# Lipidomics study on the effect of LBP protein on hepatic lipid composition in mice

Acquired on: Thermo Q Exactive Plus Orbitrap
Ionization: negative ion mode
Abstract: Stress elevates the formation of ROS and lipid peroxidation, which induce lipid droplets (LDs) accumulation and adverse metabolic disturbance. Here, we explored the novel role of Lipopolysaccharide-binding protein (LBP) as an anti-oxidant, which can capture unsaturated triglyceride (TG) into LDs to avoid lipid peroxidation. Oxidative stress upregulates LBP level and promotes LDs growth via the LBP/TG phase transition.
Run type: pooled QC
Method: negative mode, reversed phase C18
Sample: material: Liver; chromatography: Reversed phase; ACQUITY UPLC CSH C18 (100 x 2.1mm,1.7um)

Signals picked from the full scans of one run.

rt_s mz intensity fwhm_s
807 293.212 8.4e4 6
807 787.632 8.2e4 7
808 736.645 2.3e5 10
808 774.527 1.7e5 7
808 726.540 1.6e5 10
810 390.870 1.2e5 57
810 781.512 8.5e4 7
811 905.733 9.6e4 7
811 1077.670 9.2e4 11
812 941.695 6.3e5 7
812 1009.683 1.9e5 7
812 826.633 1.7e5 7
812 1123.781 1.4e5 5
812 714.608 9.1e4 5
814 863.677 4.3e5 5
814 208.065 3.5e5 11
814 361.163 1.6e5 12
814 377.273 1.3e5 10
814 855.595 1.2e5 54
814 890.698 1.1e5 7
814 813.683 8.4e4 7
814 256.955 7.9e4 8
814 218.427 7.8e4 7
814 276.052 7.7e4 14
814 387.114 7.4e4 10
815 706.636 9.2e5 7
815 265.148 7.3e5 14
815 766.539 5.8e5 59
815 248.961 5.7e5 10
815 367.906 3.5e5 10
815 790.540 2.9e5 39
815 804.574 2.0e5 101
815 763.511 1.9e5 19
815 206.972 1.9e5 56
815 242.943 1.8e5 8
815 738.508 1.4e5 14
815 831.660 1.3e5 21
815 310.931 1.2e5 10
815 311.202 1.2e5 42
815 831.596 1.1e5 49
815 900.707 8.9e4 10
815 852.572 8.1e4 21
815 243.160 8.0e4 54
815 226.966 7.4e4 10
817 1009.748 5.6e5 10
817 886.699 2.8e5 7
817 848.676 2.2e5 12
817 960.744 2.1e5 5
817 378.918 2.0e5 11
817 299.919 1.5e5 54
817 1004.771 1.5e5 8
817 1059.765 1.4e5 10
817 772.670 8.9e4 5
818 648.630 3.8e5 7
818 733.646 3.4e5 7
818 986.761 1.5e5 8
818 730.556 1.5e5 5
818 793.555 1.3e5 6
818 728.558 1.0e5 5
818 396.891 1.0e5 12
819 762.623 7.3e5 7
819 808.613 6.7e5 7
821 719.631 3.8e5 6
821 634.614 2.2e5 6
821 714.542 1.6e5 6
821 722.631 1.4e5 7
821 734.595 8.8e4 10
822 782.598 1.0e6 6
822 736.608 7.3e5 6
822 1028.770 4.8e5 7
822 870.704 3.4e5 7
822 806.597 2.0e5 11
822 857.676 1.5e5 31
822 622.614 1.5e5 7
824 858.707 4.2e5 6
824 811.624 2.6e5 7
824 738.662 1.9e5 11
824 879.610 1.7e5 6
824 801.596 1.5e5 7
825 723.626 1.3e6 6
825 820.614 1.2e6 6
825 774.625 7.4e5 8
825 745.646 1.9e5 6
825 700.610 1.2e5 4
826 780.635 5.8e5 8
826 826.625 5.5e5 6
826 729.637 4.0e5 7
826 1054.786 1.4e5 7
826 660.631 1.3e5 6
828 702.618 9.0e5 7
828 1035.766 2.6e5 8
828 784.625 1.1e5 10
828 664.627 8.5e4 4
829 792.602 4.0e5 10
829 714.541 4.0e5 10
829 722.630 3.7e5 8
829 779.537 2.6e5 8
829 900.769 1.6e5 10
829 763.531 9.8e4 10
830 719.631 1.1e6 10
830 1316.241 7.7e5 6
830 724.647 5.4e5 7
830 384.935 4.1e5 27
830 1306.214 3.4e5 7
830 717.541 2.9e5 10
830 928.799 2.9e5 8
830 1278.221 2.8e5 6
830 301.221 2.7e5 11
830 708.614 1.9e5 7
830 680.926 1.6e5 5
830 775.542 1.6e5 6
830 718.645 1.5e5 12
830 656.885 9.7e4 10
830 766.657 9.6e4 8
830 843.686 9.3e4 14
830 843.529 9.3e4 8
830 714.508 9.0e4 27
830 221.118 8.3e4 49
830 858.525 7.7e4 12
830 241.181 7.5e4 42
832 870.704 8.1e5 7
832 1470.364 1.6e5 5
832 734.539 1.5e5 11
832 938.693 1.4e5 7
832 223.028 1.3e5 7
832 536.884 8.3e4 25
832 749.652 8.3e4 10
832 309.207 7.9e4 52
835 734.632 8.5e4 14
836 890.686 3.2e5 7
836 1046.774 3.0e5 5
836 742.656 1.6e5 7
836 786.638 1.5e5 7
837 696.607 4.5e5 7
837 710.631 2.9e5 14
837 820.614 1.4e5 5
839 1004.771 5.1e5 7
839 555.478 2.7e5 5
839 682.592 2.6e5 13
839 235.926 2.4e5 46
839 1085.779 1.2e5 8
839 491.359 9.0e4 19
839 835.533 8.5e4 53
839 690.604 8.0e4 10
839 396.891 7.4e4 18
840 713.575 9.9e5 7
840 916.702 3.4e5 8
840 712.579 2.8e5 6
840 659.540 1.6e5 6
840 723.489 1.5e5 7
840 221.154 1.2e5 11
840 664.626 9.3e4 7
840 266.151 9.2e4 10
840 514.893 7.8e4 35
841 779.599 2.9e5 7
841 361.163 9.9e4 14
843 887.723 8.3e5 9
843 955.711 1.1e5 9
844 1030.786 2.8e5 10
844 900.715 1.0e5 7
844 294.950 8.1e4 14
847 708.651 2.2e5 7
849 678.641 1.0e6 6
849 668.613 1.8e5 9
849 792.620 8.4e4 6
850 980.771 1.2e5 7
850 783.527 7.5e4 7
851 672.609 8.0e5 7
851 796.613 5.6e5 7
851 699.626 3.9e5 8
851 750.623 3.5e5 7
853 652.625 5.4e5 7
853 642.597 8.9e4 6
854 710.623 8.9e5 6
854 834.629 4.8e5 6
854 737.645 4.6e5 11
854 788.642 3.7e5 12
854 1006.785 7.8e4 7
854 782.687 7.6e4 7
856 828.650 2.9e5 6
856 716.632 1.3e5 4
857 726.661 4.0e5 7
859 728.555 3.9e5 12
859 793.555 3.1e5 11
859 776.541 2.8e5 14
859 789.562 2.7e5 8
859 378.918 2.4e5 10
859 732.661 2.4e5 10
859 1011.763 2.1e5 15
859 748.557 1.8e5 10
859 588.898 1.6e5 54
859 695.303 1.5e5 8
859 202.154 9.4e4 11
860 733.645 1.1e6 10
860 316.948 6.1e5 10
860 1334.244 5.8e5 7
860 942.815 4.3e5 8
860 301.224 4.2e5 7
860 738.661 4.0e5 8
860 736.647 3.7e5 8
